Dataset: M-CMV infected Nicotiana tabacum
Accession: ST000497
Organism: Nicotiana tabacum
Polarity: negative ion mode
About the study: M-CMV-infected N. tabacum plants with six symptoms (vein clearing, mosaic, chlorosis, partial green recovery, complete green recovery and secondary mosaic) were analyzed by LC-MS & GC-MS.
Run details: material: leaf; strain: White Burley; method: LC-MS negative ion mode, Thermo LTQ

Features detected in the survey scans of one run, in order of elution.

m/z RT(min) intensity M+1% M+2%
509.2 1.37 2.6e3 14 16
326.9 1.37 2.2e3 - -
643.2 1.37 1.4e3 - -
261.0 1.37 1.2e3 - -
303.2 1.37 1.1e3 - -
419.2 1.37 1.1e3 - -
265.0 1.37 8.9e2 - -
510.1 1.37 8.3e2 51 -
433.3 1.37 8.0e2 41 -
299.1 1.37 7.3e2 - -
399.2 1.38 5.4e3 34 24
281.1 1.38 5.3e3 20 -
286.8 1.38 3.6e3 20 -
286.1 1.38 2.9e3 - -
190.3 1.38 2.3e3 - -
267.1 1.38 1.9e3 23 -
533.2 1.38 1.4e3 - -
96.1 1.38 1.4e3 - -
294.2 1.38 8.9e2 - -
415.1 1.38 8.5e2 - -
439.2 1.38 7.1e2 - -
659.2 1.38 6.8e2 - -
194.9 1.39 5.6e3 - -
251.0 1.39 1.7e3 - -
194.1 1.39 1.5e3 - -
309.1 1.39 1.2e3 - -
304.1 1.39 1.1e3 - -
321.2 1.39 9.3e2 - -
365.2 1.39 8.0e2 - -
205.1 1.39 4.0e3 - -
249.2 1.39 1.8e3 - -
217.0 1.39 1.3e3 - -
206.1 1.39 1.3e3 - -
319.3 1.39 1.2e3 - -
381.2 1.39 7.7e2 - -
344.2 1.40 3.8e3 30 -
220.1 1.40 1.8e3 - -
216.1 1.41 1.0e3 - -
323.1 1.42 1.5e3 - -
727.2 1.42 1.4e3 - -
293.1 1.42 1.3e3 - -
359.1 1.42 1.0e3 - -
355.1 1.43 4.5e3 23 -
437.2 1.43 1.9e3 21 -
302.1 1.43 8.6e2 - -
317.3 1.43 8.0e2 - -
235.0 1.43 2.3e3 - -
258.0 1.43 6.9e2 - -
240.1 1.43 6.9e2 - -
254.4 1.44 2.7e3 - -
280.0 1.44 1.1e3 - -
421.2 1.45 3.2e3 - -
382.3 1.45 2.6e3 - -
156.3 1.45 1.4e3 - -
210.1 1.45 1.3e3 - -
140.0 1.45 1.3e3 - -
665.1 1.45 9.8e2 - -
386.1 1.46 9.6e2 - -
387.1 1.46 8.3e2 - -
229.1 1.47 1.3e3 - -
277.2 1.47 1.0e3 - -
344.2 1.47 7.6e2 - -
216.0 1.47 3.7e3 - -
223.9 1.47 1.0e3 - -
176.0 1.48 1.4e3 - -
353.0 1.49 3.3e3 - -
500.3 1.50 9.7e2 - -
373.2 1.50 7.7e2 - -
316.2 1.50 7.0e2 - -
293.2 1.51 3.3e3 - -
285.0 1.51 3.2e3 22 -
279.1 1.51 2.5e3 - -
280.1 1.51 1.4e3 - -
634.1 1.51 1.0e3 32 -
352.2 1.51 8.4e2 - -
245.0 1.52 5.1e3 - -
178.4 1.52 2.8e3 - -
307.0 1.52 1.5e3 - -
228.1 1.52 1.6e3 - -
515.3 1.53 2.6e3 30 13
309.1 1.53 9.0e2 - -
267.1 1.54 4.3e3 - -
257.1 1.54 1.1e3 - -
444.1 1.54 6.8e2 - -
250.2 1.55 2.0e3 - -
343.2 1.55 1.9e3 - -
274.2 1.55 7.4e2 - -
132.1 1.56 3.6e3 - -
382.2 1.56 2.3e3 24 -
359.2 1.56 1.9e3 29 16
302.4 1.56 1.0e3 - -
419.2 1.57 4.6e3 24 -
431.0 1.57 1.8e3 37 -
468.9 1.57 1.2e3 - -
728.3 1.57 8.3e2 70 -
223.9 1.57 7.9e2 - -
351.1 1.57 6.9e2 - -
251.0 1.59 2.4e3 - -
454.2 1.59 8.0e2 37 -
375.1 1.59 6.7e2 - -
207.1 1.60 3.8e3 - -
331.2 1.60 1.8e3 - -
222.2 1.60 1.4e3 - -
416.9 1.60 8.4e2 - -
180.0 1.61 5.0e3 - -
170.0 1.61 3.9e3 - -
331.9 1.61 2.6e3 - -
233.1 1.61 1.8e3 - -
268.2 1.61 1.5e3 - -
206.3 1.61 1.1e3 - -
195.9 1.61 1.1e3 - -
444.3 1.61 8.9e2 - -
188.2 1.61 8.1e2 - -
204.1 1.61 7.4e2 - -
234.1 1.61 7.2e2 - -
167.0 1.61 4.7e3 - -
437.2 1.61 1.4e3 - -
363.1 1.61 1.2e3 29 -
353.2 1.62 3.7e3 - -
377.1 1.62 2.7e3 19 -
175.0 1.62 2.3e3 - -
414.7 1.62 1.4e3 - -
335.2 1.62 9.4e2 - -
758.5 1.62 7.2e2 - -
421.1 1.63 2.5e3 - -
217.1 1.63 2.1e3 - -
260.4 1.63 1.6e3 - -
380.2 1.63 1.4e3 - -
373.0 1.63 1.2e3 - -
208.0 1.63 1.0e3 - -
372.3 1.63 8.8e2 - -
666.3 1.64 3.2e3 32 10
281.2 1.64 1.3e3 - -
257.2 1.64 1.3e3 - -
325.1 1.64 1.1e3 - -
279.1 1.64 1.1e3 - -
402.3 1.64 6.8e2 - -
240.2 1.64 6.7e2 - -
229.0 1.64 3.0e3 - -
298.1 1.64 7.2e2 - -
110.1 1.65 1.3e3 - -
236.3 1.66 1.1e3 - -
357.2 1.67 3.6e3 23 -
424.3 1.67 7.8e2 - -
266.1 1.68 1.6e3 - -
309.1 1.69 5.3e3 16 -
154.0 1.69 2.2e3 - -
267.1 1.69 1.6e3 - -
377.1 1.69 1.2e3 - -
417.3 1.69 1.0e3 - -
308.4 1.69 8.1e2 - -
420.2 1.69 5.1e3 - -
369.1 1.69 3.3e3 19 13
422.2 1.69 9.1e2 - -
743.4 1.69 7.3e2 60 -
468.1 1.69 7.2e2 - -
244.2 1.70 1.9e3 - -
304.2 1.70 1.6e3 - -
415.4 1.70 7.1e2 - -
977.4 1.70 7.0e2 - -
529.2 1.71 1.5e3 45 -
571.2 1.71 9.1e2 32 -
216.3 1.71 8.3e2 - -
236.0 1.71 8.0e2 - -
433.3 1.71 7.7e2 - -
361.2 1.71 7.6e2 - -
367.2 1.72 9.9e2 - -
352.1 1.72 9.3e2 - -
203.0 1.72 6.9e2 - -
328.1 1.73 4.6e3 23 -
260.9 1.73 1.7e3 - -
419.2 1.73 1.2e3 - -
488.3 1.73 1.1e3 32 -
393.2 1.73 9.6e2 - -
289.0 1.73 8.7e2 - -
354.9 1.74 4.3e3 29 -
351.1 1.74 1.7e3 - -
666.4 1.74 1.4e3 - -
272.2 1.74 1.0e3 - -
243.1 1.74 3.5e3 - -
301.1 1.74 2.2e3 - -
246.0 1.74 8.5e2 - -
217.1 1.75 4.8e3 16 -
293.1 1.75 1.3e3 - -
425.2 1.75 7.6e2 - -
372.2 1.76 4.8e3 - -
403.1 1.76 1.6e3 32 -
657.2 1.76 6.8e2 42 -
385.1 1.77 3.6e3 - -
178.1 1.77 2.8e3 - -
339.1 1.77 2.7e3 - -
337.1 1.77 8.6e2 - -
290.1 1.77 6.7e2 - -
263.1 1.78 4.7e3 21 -
447.2 1.78 1.5e3 38 -
146.0 1.79 6.1e3 - -
431.3 1.79 1.1e3 - -
335.2 1.79 1.1e3 - -
343.1 1.80 2.5e3 - -
245.0 1.80 1.6e3 - -
